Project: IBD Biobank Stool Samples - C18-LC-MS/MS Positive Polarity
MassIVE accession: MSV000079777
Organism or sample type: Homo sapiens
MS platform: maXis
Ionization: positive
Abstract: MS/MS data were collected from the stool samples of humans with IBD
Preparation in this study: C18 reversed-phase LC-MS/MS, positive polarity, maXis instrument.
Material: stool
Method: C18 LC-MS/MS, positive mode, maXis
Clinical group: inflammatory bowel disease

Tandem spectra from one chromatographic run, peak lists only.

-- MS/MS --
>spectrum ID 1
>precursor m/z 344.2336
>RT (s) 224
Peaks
97.0459 | 0.117
110.0303 | 0.105
110.0647 | 0.111
120.0712 | 0.159
121.0803 | 0.100
122.0204 | 0.102
127.0442 | 0.100
138.0817 | 0.102
140.0483 | 0.103
145.0527 | 0.105
146.0859 | 0.105
157.0555 | 0.100
157.1648 | 0.131
157.9985 | 0.123
159.0822 | 0.158
166.0512 | 0.145
169.1261 | 0.106
170.0580 | 0.103
173.0441 | 0.150
173.1199 | 0.103
185.1542 | 1.000
186.1555 | 0.222
191.0144 | 0.100
197.1617 | 0.102
202.1051 | 0.130
206.0713 | 0.108
221.0192 | 0.112
224.1239 | 0.122
231.1567 | 0.275
236.0413 | 0.102
245.1699 | 0.256
253.0807 | 0.106
257.1300 | 0.137
283.0900 | 0.119
285.1438 | 0.106
299.0713 | 0.112

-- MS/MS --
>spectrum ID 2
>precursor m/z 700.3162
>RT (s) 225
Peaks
102.0500 | 0.037
115.0421 | 0.042
120.0725 | 0.028
132.0954 | 0.064
183.1414 | 0.040
185.1527 | 0.029
187.0608 | 0.053
189.0729 | 0.030
201.1136 | 0.147
209.0799 | 0.045
212.0886 | 0.029
216.0866 | 0.041
227.0949 | 0.028
227.1631 | 0.028
229.1059 | 0.146
229.1429 | 1.000
230.1070 | 0.029
230.1474 | 0.101
244.0811 | 0.118
244.1197 | 0.033
256.1154 | 0.078
285.1325 | 0.050
286.1252 | 0.088
314.1638 | 0.030
315.1476 | 0.040
324.0977 | 0.030
343.1449 | 0.083
359.1031 | 0.047
391.1684 | 0.032
426.1757 | 0.030
427.1645 | 0.031
444.1904 | 0.059
445.1872 | 0.038
454.1697 | 0.055
472.1780 | 0.191
700.3149 | 0.055

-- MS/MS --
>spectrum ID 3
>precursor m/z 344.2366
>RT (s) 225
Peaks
86.0938 | 0.102
123.0380 | 0.095
126.1084 | 0.108
130.0571 | 0.163
132.0950 | 0.182
138.0863 | 0.111
145.0474 | 0.095
146.0690 | 0.100
147.0749 | 0.108
151.0132 | 0.100
159.0807 | 0.153
173.1227 | 0.117
174.1194 | 0.131
175.1044 | 0.139
176.1012 | 0.165
180.0932 | 0.114
183.1372 | 0.170
184.0832 | 0.107
185.1547 | 1.000
197.1273 | 0.101
199.1676 | 0.252
206.0777 | 0.107
211.0536 | 0.098
213.1486 | 0.125
215.1348 | 0.127
217.1261 | 0.139
227.1626 | 0.123
229.1351 | 0.097
231.1568 | 0.274
233.1281 | 0.177
245.1724 | 0.115
282.0970 | 0.110
297.1145 | 0.114
324.1068 | 0.100
325.0683 | 0.097
342.1453 | 0.123

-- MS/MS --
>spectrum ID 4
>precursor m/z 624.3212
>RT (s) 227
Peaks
125.9899 | 0.010
130.0488 | 0.013
130.0845 | 0.011
147.0742 | 0.024
169.0949 | 0.012
175.1034 | 0.011
186.9590 | 0.014
234.1237 | 0.016
248.1206 | 0.016
260.0902 | 0.011
289.9418 | 0.014
290.9278 | 0.013
292.9225 | 0.011
301.1463 | 0.011
309.9474 | 0.012
311.9460 | 0.014
329.9538 | 0.013
331.9534 | 0.024
333.9458 | 0.014
351.9561 | 0.016
353.9496 | 0.014
371.9645 | 0.015
393.9674 | 0.040
395.9632 | 0.015
413.9718 | 0.023
415.9683 | 0.029
455.9833 | 0.023
456.9851 | 0.010
475.9909 | 0.039
477.9847 | 0.066
478.9830 | 0.017
540.0029 | 0.116
541.0052 | 0.016
558.0136 | 0.061
559.0139 | 0.013
622.0255 | 1.000

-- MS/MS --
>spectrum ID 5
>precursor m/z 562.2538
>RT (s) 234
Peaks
120.0736 | 0.135
126.0486 | 0.072
129.0989 | 0.070
133.0779 | 0.111
141.0949 | 0.077
143.1068 | 0.070
159.0672 | 0.083
163.0275 | 0.103
175.0727 | 0.096
182.1160 | 0.106
185.1564 | 0.121
186.1181 | 0.074
187.0966 | 1.000
188.0965 | 0.137
199.0983 | 0.099
200.1741 | 0.070
203.1198 | 0.074
211.1292 | 0.100
213.1483 | 0.160
223.0784 | 0.070
224.1485 | 0.075
229.1053 | 0.088
235.0937 | 0.874
236.1006 | 0.149
242.0750 | 0.069
242.1364 | 0.103
248.0710 | 0.122
263.0869 | 0.340
270.1288 | 0.101
283.0943 | 0.069
302.1601 | 0.073
303.0245 | 0.071
314.0560 | 0.080
396.1232 | 0.070
409.0968 | 0.070
496.1158 | 0.070

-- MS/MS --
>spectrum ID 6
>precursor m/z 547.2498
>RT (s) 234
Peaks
120.0716 | 0.197
129.0936 | 0.191
136.0688 | 1.000
147.1026 | 0.199
173.0762 | 0.152
177.0974 | 0.145
181.0520 | 0.284
183.1411 | 0.184
184.0632 | 0.175
185.0784 | 0.144
187.0945 | 0.165
195.0996 | 0.165
202.0713 | 0.188
208.0484 | 0.147
211.1338 | 0.215
215.1264 | 0.217
224.0919 | 0.150
226.1449 | 0.158
229.1375 | 0.343
233.0789 | 0.155
234.0785 | 0.153
244.1509 | 0.749
245.1564 | 0.183
251.0869 | 0.261
255.0442 | 0.168
261.1071 | 0.375
271.1290 | 0.166
279.0839 | 0.152
301.0486 | 0.148
311.0727 | 0.168
345.0027 | 0.225
352.1286 | 0.161
358.1528 | 0.179
443.2361 | 0.201
454.2763 | 0.449
471.2419 | 0.157

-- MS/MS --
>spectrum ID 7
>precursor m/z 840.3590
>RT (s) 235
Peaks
110.0626 | 0.148
112.0708 | 0.100
157.0870 | 0.203
163.0282 | 0.146
167.0717 | 0.192
169.0870 | 0.121
171.0449 | 0.104
185.0841 | 0.155
188.1005 | 0.101
201.1168 | 0.146
203.0907 | 1.000
204.0897 | 0.116
215.1202 | 0.115
244.1202 | 0.133
245.1150 | 0.111
250.1019 | 0.164
266.1395 | 0.095
268.1491 | 0.104
278.1310 | 0.259
290.1201 | 0.096
296.1484 | 0.218
314.1496 | 0.173
315.1551 | 0.142
352.1808 | 0.099
365.1973 | 0.099
383.1743 | 0.118
386.8810 | 0.097
387.1625 | 0.115
428.1490 | 0.131
458.2052 | 0.097
462.2054 | 0.181
475.7078 | 0.148
480.2224 | 0.121
595.1121 | 0.115
654.2438 | 0.100
682.2927 | 0.132

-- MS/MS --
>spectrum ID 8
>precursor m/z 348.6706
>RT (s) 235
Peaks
103.0461 | 0.318
105.0611 | 0.115
120.0732 | 1.000
121.0600 | 0.143
121.0772 | 0.142
129.0943 | 0.385
132.0738 | 0.107
134.0503 | 0.107
138.0845 | 0.097
142.0589 | 0.137
144.0771 | 0.105
146.0490 | 0.202
150.0173 | 0.094
151.0398 | 0.119
157.0971 | 0.096
159.0812 | 0.228
169.0543 | 0.099
172.0707 | 0.097
173.1171 | 0.180
177.0947 | 0.121
187.0959 | 0.103
188.0614 | 0.187
191.0012 | 0.106
191.1045 | 0.126
192.0603 | 0.127
204.0867 | 0.109
242.1614 | 0.101
244.0900 | 0.123
255.0410 | 0.118
256.1212 | 0.101
261.0469 | 0.113
282.1240 | 0.117
282.1720 | 0.097
321.1202 | 0.190
333.1453 | 0.121
341.0461 | 0.102

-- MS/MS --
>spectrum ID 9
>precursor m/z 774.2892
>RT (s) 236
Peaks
136.0619 | 0.237
143.0673 | 0.050
145.0346 | 0.069
159.0572 | 0.058
207.0909 | 0.115
212.0789 | 0.047
223.0847 | 0.139
228.0735 | 0.057
230.0914 | 0.060
235.0845 | 0.226
236.0852 | 0.075
246.0793 | 0.057
251.0813 | 0.069
295.1351 | 0.138
303.0198 | 1.000
304.0230 | 0.194
306.1147 | 0.204
320.0922 | 0.140
338.1018 | 0.067
363.1288 | 0.063
364.1466 | 0.100
391.1218 | 0.140
393.1375 | 0.054
394.1398 | 0.054
434.1529 | 0.048
444.1410 | 0.056
452.1677 | 0.047
462.1541 | 0.058
480.1591 | 0.098
540.2165 | 0.050
607.1906 | 0.050
615.2160 | 0.049
625.1967 | 0.080
643.2079 | 0.068
756.2709 | 0.048
774.2896 | 0.178

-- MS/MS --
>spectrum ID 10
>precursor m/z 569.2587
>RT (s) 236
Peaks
116.0604 | 0.142
120.0666 | 0.184
136.0611 | 0.170
155.0671 | 0.354
159.0760 | 0.093
172.0565 | 0.086
173.1101 | 0.231
185.0696 | 0.110
185.1462 | 0.086
187.0884 | 0.110
197.1081 | 0.171
200.0950 | 0.136
203.1152 | 0.101
210.1143 | 0.089
226.0959 | 0.102
227.0864 | 0.130
229.1322 | 0.111
240.1106 | 0.115
242.1229 | 0.091
261.0922 | 0.093
268.1387 | 0.108
269.1387 | 0.140
287.1055 | 0.101
288.1171 | 0.086
295.1521 | 0.093
299.0626 | 0.088
309.1208 | 0.101
349.0652 | 0.084
357.1807 | 0.327
368.1228 | 0.090
404.0933 | 0.087
416.1808 | 0.082
471.4308 | 0.083
472.1401 | 0.113
509.1862 | 0.097
569.2577 | 1.000

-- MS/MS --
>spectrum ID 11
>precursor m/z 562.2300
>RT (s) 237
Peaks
120.0665 | 0.143
136.0621 | 0.151
164.0171 | 0.099
171.0426 | 0.139
177.0330 | 0.144
187.0557 | 0.118
187.0890 | 1.000
188.0912 | 0.125
199.0494 | 0.139
199.0822 | 0.129
203.0844 | 0.320
213.0575 | 0.138
229.1275 | 0.121
235.0834 | 0.374
236.0889 | 0.121
237.1048 | 0.115
241.0602 | 0.113
244.0784 | 0.111
254.1239 | 0.114
257.0112 | 0.110
263.0769 | 0.124
272.1517 | 0.114
284.1015 | 0.100
308.1222 | 0.111
313.0367 | 0.265
314.0762 | 0.130
377.1381 | 0.118
389.1365 | 0.100
389.8959 | 0.109
391.0454 | 0.131
392.1273 | 0.116
431.1169 | 0.123
443.2436 | 0.253
475.2125 | 0.154
512.0743 | 0.149
560.1255 | 0.119

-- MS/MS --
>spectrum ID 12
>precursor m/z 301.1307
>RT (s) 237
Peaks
103.0445 | 0.128
110.9769 | 0.112
116.0613 | 0.110
120.0706 | 0.121
121.0620 | 0.136
121.0815 | 0.198
121.8733 | 0.114
124.0708 | 0.128
136.0663 | 0.199
136.1103 | 0.135
139.0408 | 0.138
139.1018 | 0.117
144.0670 | 0.255
145.0075 | 0.110
146.0457 | 0.114
149.0516 | 0.115
157.1398 | 0.119
166.0354 | 0.112
166.1122 | 0.110
169.1191 | 1.000
171.0558 | 0.121
172.0566 | 0.112
180.0858 | 0.142
185.1205 | 0.119
189.0551 | 0.191
197.1130 | 0.598
211.1315 | 0.117
213.1523 | 0.150
215.9852 | 0.110
223.0499 | 0.126
235.0943 | 0.121
238.0537 | 0.112
242.1283 | 0.140
248.9774 | 0.119
257.1445 | 0.128
284.0555 | 0.126

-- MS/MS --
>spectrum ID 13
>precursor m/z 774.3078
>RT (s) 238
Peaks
136.0643 | 0.562
207.0942 | 0.426
208.0964 | 0.148
213.1027 | 0.138
223.0881 | 0.387
224.0934 | 0.158
227.0848 | 0.147
228.1176 | 0.121
235.0887 | 0.770
236.0909 | 0.156
246.0905 | 0.123
251.0847 | 0.256
295.1446 | 0.207
296.1354 | 0.122
299.1110 | 0.156
303.0255 | 1.000
304.0276 | 0.330
306.1203 | 0.277
320.0984 | 0.179
322.1178 | 0.129
338.1092 | 0.132
348.1280 | 0.151
366.1328 | 0.121
375.1375 | 0.123
381.1449 | 0.143
391.1283 | 0.138
393.1518 | 0.199
396.1241 | 0.126
409.1380 | 0.130
451.1949 | 0.123
462.1633 | 0.188
466.1049 | 0.140
486.1740 | 0.122
580.2439 | 0.139
625.2154 | 0.175
774.3038 | 0.210

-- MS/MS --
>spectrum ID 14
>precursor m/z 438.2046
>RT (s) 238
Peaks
119.0397 | 0.180
120.0700 | 0.158
129.0564 | 0.113
129.0919 | 0.493
136.0652 | 0.199
146.1072 | 0.133
147.0316 | 1.000
148.0340 | 0.177
157.0501 | 0.097
162.0614 | 0.122
163.0282 | 0.110
173.1139 | 0.418
174.1162 | 0.145
183.1328 | 0.146
201.0410 | 0.159
201.1061 | 0.282
203.1015 | 0.137
204.0845 | 0.653
207.0560 | 0.113
211.1266 | 0.176
216.1185 | 0.096
221.1109 | 0.125
229.1016 | 0.164
229.1349 | 0.305
256.0363 | 0.096
256.1114 | 0.109
275.1550 | 0.526
287.1190 | 0.097
291.0425 | 0.180
292.1776 | 0.391
309.1486 | 0.103
323.0645 | 0.106
323.0933 | 0.097
326.1723 | 0.178
355.1562 | 0.108
438.2018 | 0.146

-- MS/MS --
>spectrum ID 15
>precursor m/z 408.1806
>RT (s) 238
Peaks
102.0483 | 0.093
112.0699 | 0.071
120.0716 | 0.371
129.0957 | 0.113
136.0647 | 1.000
138.1222 | 0.066
152.0951 | 0.071
162.0808 | 0.086
164.0589 | 0.081
166.0724 | 0.139
173.1148 | 0.080
180.0882 | 0.146
197.1123 | 0.183
204.0870 | 0.090
213.0723 | 0.078
214.1389 | 0.071
215.1204 | 0.257
216.1218 | 0.131
225.1029 | 0.077
228.0855 | 0.094
237.1082 | 0.099
249.1400 | 0.240
266.0752 | 0.077
277.1321 | 0.084
286.0994 | 0.071
295.1452 | 0.147
300.1737 | 0.078
304.0257 | 0.068
305.1115 | 0.071
308.1116 | 0.071
329.0584 | 0.080
335.1947 | 0.069
339.1913 | 0.128
352.1509 | 0.071
391.1694 | 0.092
406.1847 | 0.078

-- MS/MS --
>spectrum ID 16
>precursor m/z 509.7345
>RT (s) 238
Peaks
110.0608 | 0.268
118.0743 | 0.259
129.0954 | 0.273
136.0639 | 0.268
152.0994 | 0.216
175.0706 | 0.216
175.0942 | 0.275
187.0925 | 1.000
188.0946 | 0.205
190.0807 | 0.294
197.1120 | 0.280
199.0896 | 0.358
200.1163 | 0.224
201.1079 | 0.329
202.0697 | 0.296
203.0878 | 0.334
209.0796 | 0.461
212.0899 | 0.282
213.1470 | 0.259
214.0964 | 0.254
215.1232 | 0.249
224.1128 | 0.263
227.0894 | 0.249
229.1423 | 0.235
230.1033 | 0.202
231.1536 | 0.224
235.0901 | 0.247
242.1283 | 0.202
297.0930 | 0.278
302.1502 | 0.212
303.1564 | 0.245
313.0512 | 0.245
337.1541 | 0.205
453.1569 | 0.257
492.1464 | 0.228
508.1280 | 0.209

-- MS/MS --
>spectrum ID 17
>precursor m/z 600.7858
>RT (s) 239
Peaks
120.0704 | 0.278
129.0943 | 0.257
130.0424 | 0.479
136.0679 | 0.210
147.0353 | 0.317
147.0675 | 1.000
150.0811 | 0.239
157.1197 | 0.297
159.0808 | 0.234
170.0485 | 0.234
180.0915 | 0.378
184.0961 | 0.205
194.0702 | 0.382
201.1101 | 0.652
204.0865 | 0.415
211.0928 | 0.629
213.1083 | 0.208
217.1140 | 0.251
228.1209 | 0.876
230.0625 | 0.295
244.1139 | 0.207
245.1160 | 0.228
254.1676 | 0.220
260.1445 | 0.340
273.1396 | 0.319
298.1442 | 0.264
299.1456 | 0.220
301.1001 | 0.268
302.0896 | 0.203
315.1613 | 0.380
352.1419 | 0.201
400.2001 | 0.239
427.6903 | 0.210
478.1667 | 0.205
516.2164 | 0.262
546.2211 | 0.286

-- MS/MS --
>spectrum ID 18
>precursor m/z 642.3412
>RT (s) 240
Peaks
101.0634 | 0.365
110.0630 | 0.221
129.0926 | 0.252
136.0678 | 0.246
163.0256 | 0.214
187.0955 | 1.000
192.0511 | 0.248
196.1299 | 0.389
197.1146 | 0.578
214.1409 | 0.622
225.1124 | 0.290
226.1063 | 0.330
235.0921 | 0.225
242.1333 | 0.559
243.1345 | 0.233
254.1328 | 0.221
265.1436 | 0.195
298.1537 | 0.191
300.1713 | 0.279
301.1240 | 0.256
307.1571 | 0.208
308.1436 | 0.252
313.1568 | 0.189
316.0736 | 0.185
317.0519 | 0.214
323.1451 | 0.336
325.1656 | 0.576
329.1632 | 0.263
341.1450 | 0.221
343.1772 | 0.534
378.0861 | 0.193
441.1919 | 0.210
454.1382 | 0.187
470.2009 | 0.195
555.2485 | 0.185
625.3331 | 0.214

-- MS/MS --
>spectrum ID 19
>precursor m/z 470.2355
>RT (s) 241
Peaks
101.0644 | 0.115
107.0494 | 0.073
119.0449 | 0.100
120.0714 | 0.099
132.0941 | 0.189
137.0748 | 0.072
147.0342 | 0.070
156.0665 | 0.073
159.0804 | 0.135
162.1240 | 0.070
183.1022 | 1.000
187.1404 | 0.072
197.1178 | 0.351
205.1240 | 0.068
207.0973 | 0.110
211.0978 | 0.177
214.1491 | 0.077
215.1264 | 0.122
218.0994 | 0.089
225.1107 | 0.088
228.1221 | 0.082
229.1431 | 0.184
234.0983 | 0.071
241.0728 | 0.132
242.1376 | 0.447
243.1210 | 0.400
256.1211 | 0.083
260.1499 | 0.088
261.1029 | 0.073
286.0331 | 0.066
322.1950 | 0.066
339.1474 | 0.143
350.0895 | 0.081
384.1021 | 0.078
391.1406 | 0.081
470.2290 | 0.077

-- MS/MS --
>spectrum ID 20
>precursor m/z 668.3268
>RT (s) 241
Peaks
118.0796 | 0.097
120.0763 | 0.076
129.0956 | 0.072
136.0682 | 0.080
159.1111 | 0.072
167.0726 | 0.084
169.1241 | 0.166
177.0459 | 0.147
184.0964 | 0.180
197.1160 | 0.097
201.1125 | 0.205
211.0996 | 0.066
212.0914 | 0.674
213.0949 | 0.197
213.1493 | 0.081
229.1423 | 1.000
230.1463 | 0.203
244.1184 | 0.067
249.0966 | 0.098
259.1346 | 0.071
263.1157 | 0.075
264.1169 | 0.076
292.1182 | 0.073
300.1341 | 0.070
301.1276 | 0.069
309.1272 | 0.072
310.1248 | 0.075
326.1509 | 0.123
326.1868 | 0.114
343.1806 | 0.111
386.6547 | 0.070
419.1343 | 0.107
440.2239 | 0.525
441.2279 | 0.084
461.0887 | 0.081
521.2032 | 0.078

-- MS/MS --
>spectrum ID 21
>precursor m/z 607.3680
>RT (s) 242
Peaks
116.0681 | 0.092
120.0793 | 0.029
133.0820 | 0.029
136.0697 | 0.065
169.1291 | 0.374
171.1438 | 0.031
173.1222 | 0.040
175.0716 | 0.027
191.1112 | 0.027
195.1000 | 0.026
197.1235 | 0.924
198.1272 | 0.073
199.1369 | 0.046
213.1176 | 1.000
214.1211 | 0.189
229.1508 | 0.048
231.0898 | 0.045
235.1006 | 0.038
268.1956 | 0.054
294.1732 | 0.043
296.1900 | 0.810
296.2366 | 0.045
297.1934 | 0.155
298.2001 | 0.040
302.0727 | 0.025
312.1861 | 0.054
366.2543 | 0.026
367.2622 | 0.119
393.2401 | 0.040
394.2440 | 0.026
395.2556 | 0.268
396.2606 | 0.075
448.1707 | 0.026
464.3125 | 0.034
592.3634 | 0.040
607.3663 | 0.044

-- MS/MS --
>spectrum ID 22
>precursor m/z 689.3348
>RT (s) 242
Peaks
102.0507 | 0.023
116.0673 | 0.021
120.0768 | 0.024
126.0527 | 0.023
129.0619 | 0.022
169.1286 | 0.033
171.1092 | 0.040
173.0859 | 0.040
181.0935 | 0.024
195.1071 | 0.055
199.1031 | 0.043
200.1272 | 0.024
203.1131 | 0.029
215.1334 | 0.275
216.1372 | 0.077
219.1413 | 0.021
226.1063 | 0.020
227.0990 | 0.025
231.1059 | 0.039
249.1173 | 0.068
259.1024 | 0.032
274.0987 | 0.027
277.1108 | 0.090
285.1186 | 0.055
312.1838 | 1.000
313.1870 | 0.200
314.1545 | 0.023
314.1842 | 0.031
332.1530 | 0.025
342.1353 | 0.029
360.1468 | 0.020
369.1959 | 0.025
413.2294 | 0.042
417.1703 | 0.022
431.1735 | 0.030
689.3419 | 0.021

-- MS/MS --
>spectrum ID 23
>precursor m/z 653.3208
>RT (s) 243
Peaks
120.0789 | 0.090
126.0500 | 0.073
163.0383 | 0.071
167.0768 | 0.051
169.1288 | 0.058
171.1048 | 0.056
187.1353 | 0.064
189.0510 | 0.063
200.1325 | 0.057
203.1105 | 0.053
215.1308 | 0.117
217.0791 | 0.053
219.1429 | 0.055
228.1254 | 0.053
229.1462 | 0.054
233.1552 | 0.088
245.1230 | 0.072
250.0962 | 0.050
253.1198 | 0.049
260.1378 | 0.050
261.1491 | 0.113
284.1179 | 0.053
301.1171 | 0.052
330.1568 | 0.060
354.0114 | 0.057
360.0998 | 0.069
369.1812 | 0.070
397.6925 | 0.051
403.2015 | 0.049
422.6528 | 0.049
427.2403 | 0.104
432.1700 | 0.073
455.1578 | 0.053
489.1526 | 0.051
651.3218 | 0.064
653.3192 | 1.000

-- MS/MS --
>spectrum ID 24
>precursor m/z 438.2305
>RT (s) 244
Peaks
110.0698 | 0.018
112.1078 | 0.012
116.0659 | 0.010
119.0470 | 0.071
120.0493 | 0.020
120.0791 | 0.019
129.1360 | 0.015
146.1617 | 0.028
147.0411 | 1.000
148.0442 | 0.080
151.0423 | 0.011
155.1137 | 0.028
172.1454 | 0.011
176.1012 | 0.013
180.0977 | 0.014
185.1592 | 0.011
187.0989 | 0.014
203.1129 | 0.090
204.0979 | 0.612
205.1002 | 0.086
206.1016 | 0.022
218.1121 | 0.055
221.1234 | 0.080
222.1257 | 0.020
274.1840 | 0.045
275.1695 | 0.191
276.1725 | 0.059
292.1953 | 0.432
293.1986 | 0.079
303.1327 | 0.012
318.1742 | 0.013
421.2043 | 0.024
438.2301 | 0.099

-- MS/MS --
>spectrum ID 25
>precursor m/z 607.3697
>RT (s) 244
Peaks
116.0664 | 0.050
120.0771 | 0.090
133.0841 | 0.061
146.0951 | 0.052
169.1298 | 0.297
186.0819 | 0.055
187.1058 | 0.083
197.1239 | 0.649
201.1169 | 0.056
213.1184 | 1.000
214.1216 | 0.080
215.1364 | 0.102
217.1121 | 0.050
229.1467 | 0.052
230.0729 | 0.052
231.0927 | 0.101
233.1585 | 0.069
235.1036 | 0.074
263.0945 | 0.050
273.1053 | 0.049
291.1285 | 0.054
296.1915 | 0.599
297.1942 | 0.198
298.2071 | 0.046
327.1553 | 0.050
343.1580 | 0.064
344.1556 | 0.048
367.2606 | 0.093
368.2603 | 0.095
395.2580 | 0.242
473.1882 | 0.049
492.3096 | 0.078
589.1606 | 0.050
591.3460 | 0.053
592.3698 | 0.232
607.3754 | 0.049

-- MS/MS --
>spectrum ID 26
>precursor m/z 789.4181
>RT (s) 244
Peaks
120.0775 | 0.092
185.1569 | 0.107
201.1155 | 0.092
215.1342 | 0.207
216.0906 | 0.101
226.0782 | 0.207
244.0871 | 1.000
244.1236 | 0.094
245.0877 | 0.109
296.1874 | 0.118
298.1305 | 0.117
301.1046 | 0.094
311.1656 | 0.093
314.2031 | 0.128
316.1837 | 0.157
329.1768 | 0.099
339.1602 | 0.129
340.1505 | 0.137
342.1977 | 0.114
357.1696 | 0.951
358.1709 | 0.188
428.2319 | 0.192
438.2291 | 0.106
440.1993 | 0.132
456.2350 | 0.481
457.2398 | 0.164
468.1987 | 0.099
470.2453 | 0.113
525.2979 | 0.095
526.2736 | 0.092
539.2710 | 0.307
540.2668 | 0.114
546.3498 | 0.104
557.2783 | 0.315
558.2805 | 0.111
652.3494 | 0.213

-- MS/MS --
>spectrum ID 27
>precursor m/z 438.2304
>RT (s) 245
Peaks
112.1090 | 0.018
119.0461 | 0.077
120.0777 | 0.011
129.1348 | 0.014
146.1613 | 0.021
147.0410 | 1.000
148.0443 | 0.107
149.0492 | 0.011
155.1129 | 0.021
203.1132 | 0.066
204.0977 | 0.628
205.1000 | 0.082
218.1143 | 0.034
221.1235 | 0.065
222.1267 | 0.012
274.1856 | 0.043
275.1697 | 0.190
276.1730 | 0.035
292.1962 | 0.338
293.1987 | 0.067
421.2030 | 0.022
438.2295 | 0.079

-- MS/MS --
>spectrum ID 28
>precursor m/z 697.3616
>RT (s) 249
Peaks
85.9617 | 0.032
110.0742 | 0.033
116.0681 | 0.025
130.0513 | 0.024
136.0721 | 0.036
138.0548 | 0.026
143.1171 | 0.034
144.0686 | 0.056
163.0378 | 0.036
173.1293 | 0.037
199.1048 | 0.026
204.0904 | 0.031
209.0904 | 0.034
213.1628 | 0.034
244.0995 | 0.030
244.1241 | 0.033
279.0111 | 0.025
305.8193 | 0.027
340.1168 | 0.025
359.1580 | 0.026
361.0969 | 0.026
424.1839 | 0.043
434.2122 | 0.027
448.2692 | 0.026
453.7146 | 0.025
475.5474 | 0.026
479.0783 | 0.025
493.2342 | 0.025
505.2523 | 0.035
533.2695 | 0.025
543.5084 | 0.025
559.6465 | 0.026
564.2737 | 0.025
589.6877 | 0.027
625.3088 | 0.033
697.3610 | 1.000

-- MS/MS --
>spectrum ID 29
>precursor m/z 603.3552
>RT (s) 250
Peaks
143.1136 | 0.421
144.1188 | 0.076
161.0860 | 0.066
171.0707 | 0.229
171.1075 | 1.000
172.1076 | 0.071
173.1242 | 0.236
189.0814 | 0.157
201.1170 | 0.205
213.1165 | 0.062
227.1307 | 0.058
228.1249 | 0.056
229.1492 | 0.063
245.1803 | 0.215
254.1421 | 0.294
272.1519 | 0.241
284.1520 | 0.327
285.1576 | 0.074
297.1476 | 0.083
298.1350 | 0.068
302.1639 | 0.082
314.1592 | 0.082
323.1624 | 0.429
324.1639 | 0.061
341.1730 | 0.554
342.1775 | 0.177
355.1873 | 0.079
359.1824 | 0.233
373.1987 | 0.093
426.2593 | 0.148
433.2533 | 0.057
436.2458 | 0.087
444.2713 | 0.095
454.2541 | 0.348
455.2564 | 0.088
472.2619 | 0.127

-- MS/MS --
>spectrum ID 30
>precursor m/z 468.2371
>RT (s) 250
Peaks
119.0452 | 0.075
120.0770 | 0.106
129.0964 | 0.116
145.0241 | 0.187
145.0532 | 0.078
146.1608 | 0.077
147.0396 | 0.691
148.0424 | 0.070
159.0877 | 0.085
170.0565 | 0.064
172.1395 | 0.064
173.0826 | 0.070
173.1434 | 0.073
177.0492 | 1.000
178.0518 | 0.169
182.0544 | 0.060
204.0949 | 0.381
204.1273 | 0.081
205.0968 | 0.095
221.1228 | 0.075
229.1075 | 0.107
229.1451 | 0.068
233.1185 | 0.069
234.1051 | 0.545
249.0874 | 0.080
275.1709 | 0.209
292.1924 | 0.370
293.1973 | 0.092
303.1374 | 0.085
304.1916 | 0.142
305.1789 | 0.247
322.2041 | 0.222
323.2075 | 0.071
345.1778 | 0.064
381.2015 | 0.060
468.2379 | 0.148

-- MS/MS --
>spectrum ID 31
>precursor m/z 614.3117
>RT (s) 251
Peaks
130.0597 | 0.273
140.0760 | 0.208
144.0767 | 0.201
147.0708 | 0.214
153.0159 | 0.154
159.0868 | 1.000
167.0777 | 0.141
170.0556 | 0.443
171.1087 | 0.141
187.0810 | 0.195
200.1352 | 0.174
201.1144 | 0.214
212.1039 | 0.149
216.0903 | 0.197
217.1082 | 0.162
227.1459 | 0.203
241.0779 | 0.259
245.1110 | 0.178
255.1059 | 0.162
255.1438 | 0.309
258.1020 | 0.166
269.1549 | 0.314
272.1691 | 0.930
273.1718 | 0.247
283.1372 | 0.207
286.1818 | 0.388
299.1190 | 0.150
338.1692 | 0.219
399.2603 | 0.393
402.1498 | 0.158
455.7345 | 0.146
504.2783 | 0.166
528.2961 | 0.185
593.3799 | 0.231
594.3708 | 0.223
606.2892 | 0.162

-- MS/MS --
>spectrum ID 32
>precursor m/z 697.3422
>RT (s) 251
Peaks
115.0797 | 0.078
138.0510 | 0.121
156.0708 | 0.088
159.0900 | 0.119
163.0333 | 0.110
183.1422 | 0.128
188.0625 | 0.121
201.1185 | 0.104
213.1139 | 0.128
229.1466 | 0.085
233.0264 | 0.086
234.9541 | 0.084
256.0941 | 0.080
258.0989 | 0.085
263.1368 | 0.086
283.0509 | 0.260
292.0995 | 0.086
305.1168 | 0.080
321.1227 | 0.078
325.0624 | 0.244
354.1701 | 0.101
387.1037 | 0.082
391.1974 | 0.094
398.1949 | 0.082
427.1545 | 0.084
438.1858 | 0.083
470.7105 | 0.082
473.1892 | 0.087
519.7377 | 0.091
561.1805 | 0.092
578.7046 | 0.081
585.2501 | 0.097
594.2090 | 0.083
607.2997 | 0.083
694.2806 | 0.080
697.3427 | 1.000

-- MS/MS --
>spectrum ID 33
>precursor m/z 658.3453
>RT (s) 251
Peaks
120.0783 | 0.312
129.0944 | 0.255
136.0719 | 0.659
163.0334 | 0.228
169.0922 | 0.278
185.1219 | 0.247
186.1167 | 0.149
195.0027 | 0.191
215.1391 | 0.209
216.0941 | 0.149
217.0932 | 0.188
227.0968 | 0.331
229.1429 | 0.193
235.1043 | 0.201
239.1805 | 0.146
258.1085 | 0.147
263.1561 | 0.169
279.0837 | 0.178
286.1354 | 0.213
292.1324 | 0.291
300.1434 | 0.272
311.1140 | 0.326
318.1412 | 0.182
341.1752 | 0.172
370.1732 | 0.159
385.2339 | 0.280
426.1803 | 0.230
438.1147 | 0.146
471.2282 | 0.188
472.2176 | 0.151
500.1768 | 0.149
520.6127 | 0.159
566.2783 | 0.216
568.2870 | 0.155
622.0195 | 0.146
658.3503 | 1.000

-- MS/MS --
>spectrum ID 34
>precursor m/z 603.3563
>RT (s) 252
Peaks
143.1141 | 0.786
144.1176 | 0.067
155.1134 | 0.063
161.0878 | 0.082
171.0718 | 0.314
171.1078 | 1.000
172.1110 | 0.134
173.1236 | 0.335
185.1217 | 0.061
189.0819 | 0.227
201.1172 | 0.249
211.1747 | 0.057
238.1488 | 0.070
239.1673 | 0.115
245.1788 | 0.234
254.1434 | 0.380
270.1375 | 0.109
272.1531 | 0.313
273.1541 | 0.078
284.1518 | 0.325
297.1461 | 0.094
298.1331 | 0.118
302.1615 | 0.131
323.1623 | 0.562
324.1656 | 0.128
332.2070 | 0.060
341.1726 | 0.732
342.1757 | 0.122
355.1872 | 0.125
359.1831 | 0.231
426.2578 | 0.084
444.2693 | 0.099
454.2546 | 0.367
455.2602 | 0.091
472.2621 | 0.090
603.3500 | 0.076

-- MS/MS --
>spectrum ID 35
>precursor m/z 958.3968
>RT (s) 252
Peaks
130.0454 | 0.296
136.0735 | 0.197
147.0724 | 1.000
171.0715 | 0.250
216.0902 | 0.189
217.0779 | 0.189
227.1095 | 0.122
234.1032 | 0.974
235.1088 | 0.110
262.1113 | 0.267
268.0835 | 0.104
272.1156 | 0.140
274.1020 | 0.096
282.1376 | 0.130
285.1105 | 0.124
286.1238 | 0.096
303.1218 | 0.135
321.1305 | 0.397
322.1328 | 0.103
359.1573 | 0.215
386.1549 | 0.102
392.1818 | 0.107
410.1898 | 0.190
422.1778 | 0.365
480.2152 | 0.107
523.2211 | 0.520
524.2252 | 0.143
525.2110 | 0.170
573.0141 | 0.097
616.7505 | 0.165
658.2752 | 0.097
686.2834 | 0.124
693.2944 | 0.114
855.3361 | 0.124
856.3257 | 0.101
857.3596 | 0.138

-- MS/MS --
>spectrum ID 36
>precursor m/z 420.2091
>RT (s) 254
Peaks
102.0516 | 0.066
110.0684 | 0.070
115.0492 | 0.069
129.0984 | 0.385
130.0616 | 0.149
132.0776 | 0.163
136.0723 | 0.391
139.0832 | 0.088
142.0637 | 0.081
144.0772 | 0.120
146.0564 | 0.405
147.1029 | 0.064
159.0877 | 0.507
167.1147 | 0.145
170.0555 | 0.178
185.1230 | 0.104
187.0816 | 0.081
188.0657 | 1.000
202.1157 | 0.082
205.0934 | 0.159
222.1186 | 0.107
227.1677 | 0.077
240.1275 | 0.281
241.1299 | 0.074
249.1531 | 0.192
258.1373 | 0.136
259.1392 | 0.074
274.1469 | 0.072
288.1241 | 0.075
291.1245 | 0.067
306.1309 | 0.082
323.1624 | 0.111
341.1750 | 0.134
360.1712 | 0.067
385.1784 | 0.206
403.1885 | 0.141

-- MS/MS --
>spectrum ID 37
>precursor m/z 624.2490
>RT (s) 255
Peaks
120.0736 | 0.030
130.0554 | 0.014
132.0946 | 0.026
145.0521 | 0.015
175.0769 | 0.021
201.1140 | 0.016
216.0859 | 0.018
217.0871 | 0.017
234.1121 | 0.058
245.9216 | 0.014
247.1134 | 0.024
260.0721 | 0.016
267.9279 | 0.014
289.9264 | 0.016
290.9131 | 0.016
331.9326 | 0.024
333.9297 | 0.015
351.9409 | 0.021
353.9365 | 0.018
354.9217 | 0.015
359.1524 | 0.015
393.9499 | 0.045
413.9559 | 0.028
415.9514 | 0.031
455.9625 | 0.036
475.9694 | 0.047
477.9615 | 0.060
478.9698 | 0.014
512.2435 | 0.014
525.2022 | 0.021
539.9778 | 0.180
540.9761 | 0.041
557.9866 | 0.064
596.2396 | 0.016
621.9982 | 1.000
622.0782 | 0.037

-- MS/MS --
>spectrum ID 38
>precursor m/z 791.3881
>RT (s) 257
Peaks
159.1036 | 0.070
167.0720 | 0.161
169.0887 | 0.098
173.1190 | 0.173
185.0832 | 0.307
187.0986 | 0.130
201.1118 | 0.559
202.1127 | 0.068
254.1362 | 0.074
256.1140 | 0.104
256.1492 | 0.077
265.1421 | 0.202
266.1375 | 0.233
267.1417 | 0.073
272.1468 | 0.562
273.1500 | 0.092
284.1439 | 0.397
327.1891 | 0.075
337.1687 | 0.105
343.1789 | 0.269
355.1790 | 0.098
367.1801 | 0.083
369.1848 | 0.068
408.1987 | 0.075
427.2058 | 0.071
431.2051 | 0.097
449.2157 | 1.000
450.2187 | 0.312
451.2225 | 0.083
520.2504 | 0.190
521.2529 | 0.079
537.2612 | 0.066
608.3085 | 0.089
609.3107 | 0.088
626.3251 | 0.121
791.3890 | 0.118

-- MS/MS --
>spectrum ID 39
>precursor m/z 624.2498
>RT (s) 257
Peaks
120.0750 | 0.012
132.0941 | 0.013
166.0755 | 0.011
167.9923 | 0.011
175.0751 | 0.014
186.9545 | 0.011
216.0869 | 0.012
234.1114 | 0.020
235.1101 | 0.011
262.1018 | 0.013
269.9220 | 0.016
282.1325 | 0.010
289.9279 | 0.015
290.9093 | 0.010
291.9218 | 0.010
292.9065 | 0.010
311.9337 | 0.011
331.9347 | 0.018
349.9456 | 0.011
351.9420 | 0.018
353.9398 | 0.013
382.1872 | 0.011
393.9500 | 0.037
411.9638 | 0.011
413.9553 | 0.018
415.9510 | 0.031
455.9610 | 0.031
457.9551 | 0.014
475.9688 | 0.030
477.9621 | 0.066
478.9612 | 0.017
539.9792 | 0.147
540.9769 | 0.024
557.9892 | 0.051
621.9972 | 1.000

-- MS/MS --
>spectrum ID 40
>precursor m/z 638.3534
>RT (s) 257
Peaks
120.0752 | 0.081
129.0950 | 0.067
159.0807 | 0.044
169.0876 | 0.047
172.0650 | 0.043
183.1381 | 0.210
185.0792 | 0.049
185.1556 | 0.049
186.1130 | 0.302
187.1172 | 0.037
195.1015 | 0.038
201.1134 | 0.040
211.1342 | 0.190
214.1087 | 0.179
215.1272 | 1.000
216.1299 | 0.190
219.1042 | 0.072
219.1454 | 0.037
229.1436 | 0.080
259.1032 | 0.038
266.1501 | 0.040
282.1611 | 0.039
283.1289 | 0.041
311.1551 | 0.165
312.1554 | 0.073
328.1744 | 0.041
328.2061 | 0.059
329.2111 | 0.038
357.1480 | 0.047
384.1259 | 0.039
397.2333 | 0.042
407.2056 | 0.040
424.2290 | 0.050
425.2549 | 0.239
426.2535 | 0.064
515.1894 | 0.037
